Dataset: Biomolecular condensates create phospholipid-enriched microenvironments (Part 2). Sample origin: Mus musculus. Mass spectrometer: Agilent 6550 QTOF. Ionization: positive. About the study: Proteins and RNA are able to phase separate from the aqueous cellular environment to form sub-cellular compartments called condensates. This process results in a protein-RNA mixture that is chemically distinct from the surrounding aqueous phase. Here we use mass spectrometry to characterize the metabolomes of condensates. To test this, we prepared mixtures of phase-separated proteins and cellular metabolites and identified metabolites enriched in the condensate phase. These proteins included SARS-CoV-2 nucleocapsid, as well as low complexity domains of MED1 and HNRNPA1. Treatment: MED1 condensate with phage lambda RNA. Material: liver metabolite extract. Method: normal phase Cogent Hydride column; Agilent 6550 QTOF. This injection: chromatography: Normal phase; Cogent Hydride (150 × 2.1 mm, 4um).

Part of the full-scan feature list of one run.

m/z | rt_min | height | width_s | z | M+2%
173.0 | 11.18 | 3.4e4 | 4 | - | -
132.1 | 11.21 | 1.6e6 | 8 | 1 | -
222.1 | 11.21 | 3.6e4 | 26 | - | -
316.2 | 11.21 | 3.6e4 | 5 | - | -
348.1 | 11.26 | 7.2e5 | 9 | 1 | -
189.1 | 11.26 | 2.0e5 | 25 | - | -
139.1 | 11.28 | 1.1e5 | 13 | - | -
141.1 | 11.28 | 7.2e4 | 7 | - | -
143.1 | 11.28 | 6.9e4 | 28 | - | -
104.1 | 11.31 | 3.4e5 | 9 | - | -
307.1 | 11.33 | 2.4e6 | 25 | 1 | 2
235.2 | 11.33 | 6.2e5 | 10 | 1 | -
292.1 | 11.33 | 2.9e5 | 30 | - | -
254.2 | 11.33 | 7.8e4 | 9 | - | -
171.1 | 11.33 | 7.5e4 | 12 | - | -
233.1 | 11.33 | 5.4e4 | 28 | - | -
159.1 | 11.33 | 3.4e4 | 23 | - | -
145.1 | 11.38 | 3.5e4 | 10 | - | -
249.1 | 11.39 | 1.1e6 | 8 | 1 | -
125.1 | 11.39 | 7.4e4 | 6 | - | -
240.2 | 11.41 | 7.4e4 | 10 | - | -
187.1 | 11.44 | 5.9e6 | 9 | 1 | -
210.1 | 11.48 | 3.9e5 | 8 | 1 | -
125.1 | 11.48 | 1.5e5 | 7 | - | -
201.1 | 11.48 | 4.9e4 | 16 | - | -
127.1 | 11.49 | 5.8e4 | 8 | - | -
226.2 | 11.51 | 3.3e5 | 8 | 1 | -
122.1 | 11.51 | 2.8e5 | 9 | - | -
157.1 | 11.51 | 6.0e4 | 13 | - | -
613.2 | 11.53 | 5.6e5 | 10 | 1 | 13
352.1 | 11.53 | 3.2e5 | 8 | 1 | -
60.1 | 11.53 | 1.1e5 | 7 | - | -
239.2 | 11.53 | 9.2e4 | 8 | - | -
307.6 | 11.53 | 3.5e4 | 8 | - | -
143.1 | 11.58 | 4.2e5 | 7 | 1 | -
138.1 | 11.58 | 2.3e5 | 8 | - | -
288.2 | 11.58 | 2.1e5 | 8 | 1 | -
177.1 | 11.58 | 8.6e4 | 6 | - | -
111.1 | 11.59 | 2.2e5 | 10 | - | -
212.2 | 11.59 | 1.5e5 | 7 | 1 | -
124.1 | 11.61 | 6.4e5 | 7 | - | -
260.2 | 11.61 | 4.1e4 | 5 | - | -
235.2 | 11.63 | 1.9e5 | 5 | - | -
190.2 | 11.63 | 1.6e5 | 5 | - | -
139.1 | 11.63 | 5.2e4 | 11 | - | -
720.1 | 11.63 | 3.4e4 | 6 | - | -
102.1 | 11.64 | 2.5e5 | 7 | - | -
97.1 | 11.64 | 6.8e4 | 9 | - | -
428.0 | 11.64 | 6.3e4 | 11 | - | -
216.1 | 11.64 | 6.0e4 | 8 | - | -
508.2 | 11.64 | 3.5e4 | 5 | - | -
118.1 | 11.72 | 1.6e7 | 15 | 1 | -
176.1 | 11.72 | 2.6e6 | 13 | 1 | 1
315.1 | 11.72 | 4.5e5 | 12 | 1 | -
122.1 | 11.72 | 1.0e5 | 6 | - | -
629.2 | 11.72 | 4.9e4 | 8 | - | -
225.1 | 11.74 | 3.6e4 | 4 | - | -
351.2 | 11.76 | 1.4e6 | 81 | 1 | 3
337.9 | 11.86 | 4.8e4 | 8 | - | -
191.1 | 11.89 | 1.1e5 | 8 | - | -
367.1 | 11.92 | 2.7e5 | 75 | 1 | -
59.1 | 11.96 | 2.4e5 | 122 | - | -
115.1 | 11.96 | 3.6e4 | 10 | - | -
277.1 | 11.97 | 7.5e4 | 7 | - | -
294.2 | 11.97 | 7.4e4 | 4 | - | -
205.1 | 12.02 | 5.4e4 | 7 | - | -
216.2 | 12.04 | 4.4e4 | 11 | - | -
158.1 | 12.06 | 4.9e5 | 11 | 1 | -
144.1 | 12.09 | 1.4e6 | 11 | 1 | 5
156.1 | 12.09 | 1.5e5 | 8 | - | -
202.2 | 12.09 | 1.5e5 | 10 | 1 | -
260.2 | 12.11 | 6.7e5 | 10 | 1 | -
138.1 | 12.11 | 1.5e5 | 10 | - | -
191.1 | 12.24 | 2.6e5 | 9 | 1 | -
143.1 | 12.26 | 6.1e4 | 16 | - | -
177.1 | 12.57 | 1.5e6 | 8 | 1 | -
246.2 | 12.59 | 2.5e5 | 14 | 1 | -
173.1 | 12.59 | 1.1e5 | 56 | - | -
365.2 | 12.60 | 1.0e5 | 117 | - | -
247.2 | 12.65 | 1.2e5 | 16 | 1 | -
205.1 | 12.70 | 1.8e5 | 9 | 1 | -
186.1 | 12.77 | 1.4e5 | 12 | - | -
248.1 | 12.88 | 8.4e4 | 7 | - | -
232.2 | 13.13 | 2.7e6 | 10 | 1 | 1
129.1 | 13.13 | 1.0e6 | 16 | 1 | -
276.2 | 13.15 | 6.8e4 | 10 | - | -
489.1 | 13.45 | 6.4e4 | 9 | - | -
224.1 | 13.66 | 5.5e5 | 23 | 1 | -
304.2 | 13.66 | 3.6e4 | 6 | - | -
306.2 | 13.73 | 1.2e5 | 9 | - | -
261.1 | 13.78 | 3.6e5 | 8 | 1 | -
262.1 | 13.78 | 8.9e4 | 9 | - | -
218.1 | 13.81 | 6.3e5 | 11 | 1 | -
194.1 | 13.81 | 4.9e4 | 18 | - | -
290.2 | 13.88 | 6.4e4 | 9 | - | -
276.1 | 13.89 | 1.7e5 | 9 | - | -
100.1 | 13.94 | 3.9e4 | 8 | - | -
118.1 | 13.96 | 4.7e5 | 14 | 1 | -
276.2 | 13.96 | 5.5e4 | 11 | - | -
262.2 | 14.11 | 4.6e4 | 10 | - | -
249.1 | 14.31 | 4.1e4 | 270 | - | -
248.1 | 14.32 | 6.2e5 | 10 | 1 | -
190.1 | 14.34 | 4.1e4 | 220 | - | -
371.1 | 14.37 | 1.4e5 | 287 | - | -
204.1 | 14.49 | 5.1e6 | 10 | 1 | 1
385.1 | 14.72 | 3.5e4 | 218 | - | -
292.1 | 14.90 | 4.9e5 | 371 | - | -
189.1 | 14.90 | 4.7e5 | 222 | - | -
131.1 | 14.90 | 6.3e4 | 93 | - | -
162.1 | 15.15 | 6.7e6 | 12 | 1 | 1
147.1 | 15.27 | 6.8e4 | 18 | - | -
258.1 | 15.33 | 3.4e6 | 11 | 1 | 1
336.1 | 15.33 | 4.0e5 | 12 | 1 | -
362.1 | 15.35 | 9.4e4 | 11 | - | -
247.1 | 15.96 | 1.2e5 | 300 | - | -
308.1 | 16.04 | 6.4e5 | 324 | - | -
160.1 | 16.19 | 2.9e5 | 331 | - | -
119.1 | 16.47 | 3.6e4 | 20 | - | -
132.1 | 16.51 | 1.1e5 | 336 | - | -
307.1 | 16.61 | 5.7e6 | 318 | - | -
309.1 | 16.69 | 1.2e5 | 309 | - | -
235.1 | 16.87 | 4.5e5 | 284 | 1 | -
294.1 | 17.55 | 3.5e6 | 334 | 1 | -
296.1 | 17.70 | 6.0e4 | 332 | - | -
638.1 | 17.70 | 5.9e4 | 55 | - | -
930.2 | 17.70 | 4.5e4 | 58 | - | -
346.0 | 17.78 | 2.7e5 | 49 | 1 | -
146.1 | 18.24 | 8.7e4 | 17 | - | -
133.1 | 18.36 | 1.1e5 | 22 | - | -
147.1 | 18.39 | 1.2e5 | 26 | - | -
314.1 | 19.22 | 2.4e5 | 85 | - | -
337.1 | 19.22 | 5.7e4 | 54 | - | -
367.1 | 19.23 | 1.7e5 | 182 | - | -
316.1 | 19.35 | 1.0e6 | 108 | - | -
160.1 | 19.35 | 4.5e5 | 20 | 1 | -
329.1 | 19.37 | 1.3e6 | 85 | 1 | -
315.1 | 19.48 | 1.0e7 | 109 | - | -
317.1 | 19.50 | 1.9e5 | 109 | - | -
184.1 | 19.70 | 1.4e5 | 16 | - | -
317.1 | 20.76 | 8.1e4 | 25 | - | -
309.1 | 21.25 | 8.4e4 | 105 | - | -
353.2 | 21.93 | 4.8e4 | 171 | - | -
352.2 | 22.10 | 2.8e5 | 179 | - | -
59.1 | 22.16 | 2.9e5 | 437 | - | -
351.2 | 22.21 | 1.9e6 | 173 | - | -
235.1 | 22.71 | 1.5e5 | 4 | - | -
318.9 | 22.92 | 3.9e4 | 249 | - | -
177.1 | 23.02 | 3.4e4 | 118 | - | -
513.9 | 23.17 | 4.1e4 | 235 | - | -
313.0 | 23.32 | 6.2e4 | 187 | - | -
314.0 | 23.34 | 2.6e5 | 189 | - | -
315.0 | 23.42 | 4.9e4 | 190 | - | -
328.0 | 23.54 | 7.7e4 | 174 | - | -
350.2 | 23.65 | 6.1e4 | 201 | - | -
365.2 | 23.70 | 5.0e5 | 273 | - | -
366.2 | 23.80 | 8.1e4 | 277 | - | -
236.0 | 23.85 | 5.2e4 | 159 | - | -
235.1 | 23.88 | 3.1e5 | 119 | 1 | -
358.0 | 23.90 | 5.3e4 | 215 | 1 | -
292.1 | 24.13 | 1.1e6 | 155 | - | -
309.1 | 24.15 | 1.7e5 | 180 | - | -
307.1 | 24.20 | 8.2e6 | 177 | - | -
308.1 | 24.25 | 9.5e5 | 178 | - | -
174.1 | 24.26 | 4.6e4 | 173 | - | -
329.1 | 24.46 | 2.5e5 | 106 | - | -
235.1 | 24.74 | 2.2e5 | 5 | - | -
293.1 | 25.22 | 1.1e7 | 127 | - | -
295.1 | 25.22 | 2.2e5 | 125 | - | -
294.1 | 25.29 | 1.3e6 | 120 | - | -
316.1 | 25.52 | 1.6e5 | 55 | - | -
329.1 | 25.80 | 4.2e5 | 107 | - | -
314.1 | 25.82 | 8.6e4 | 201 | - | -
315.1 | 25.89 | 2.2e6 | 43 | - | -
330.1 | 25.89 | 5.4e4 | 139 | - | -
317.1 | 25.95 | 4.8e4 | 52 | - | -
316.1 | 26.12 | 2.4e5 | 54 | 1 | -
315.1 | 26.18 | 2.3e6 | 32 | - | -
171.1 | 26.45 | 6.7e4 | 24 | - | -
117.1 | 26.48 | 4.2e4 | 7 | - | -
170.1 | 26.56 | 2.2e6 | 9 | 1 | 1
111.1 | 26.56 | 1.1e5 | 6 | 1 | 8
198.2 | 26.56 | 4.9e4 | 9 | 1 | 5
136.9 | 26.58 | 5.6e5 | 5 | 1 | 16
332.9 | 26.58 | 3.8e5 | 4 | 1 | 29
234.9 | 26.58 | 3.7e5 | 4 | 1 | 23
208.1 | 26.58 | 2.5e5 | 4 | 1 | 8
39.0 | 26.58 | 1.9e5 | 5 | - | -
528.8 | 26.58 | 1.0e5 | 4 | - | -
626.8 | 26.58 | 8.2e4 | 3 | - | -
407.0 | 26.58 | 8.1e4 | 7 | 1 | 25
184.1 | 26.58 | 7.5e4 | 6 | 1 | -
430.9 | 26.58 | 7.4e4 | 4 | - | -
147.1 | 26.58 | 5.2e4 | 6 | - | -
444.9 | 26.58 | 4.8e4 | 5 | 1 | 29
530.8 | 26.58 | 4.3e4 | 4 | - | -
156.0 | 26.58 | 4.0e4 | 4 | 1 | -
482.9 | 26.58 | 3.6e4 | 5 | - | -
104.1 | 26.60 | 2.6e6 | 4 | 1 | -
134.1 | 26.60 | 2.3e5 | 4 | - | -
369.0 | 26.60 | 1.5e5 | 12 | 1 | 15
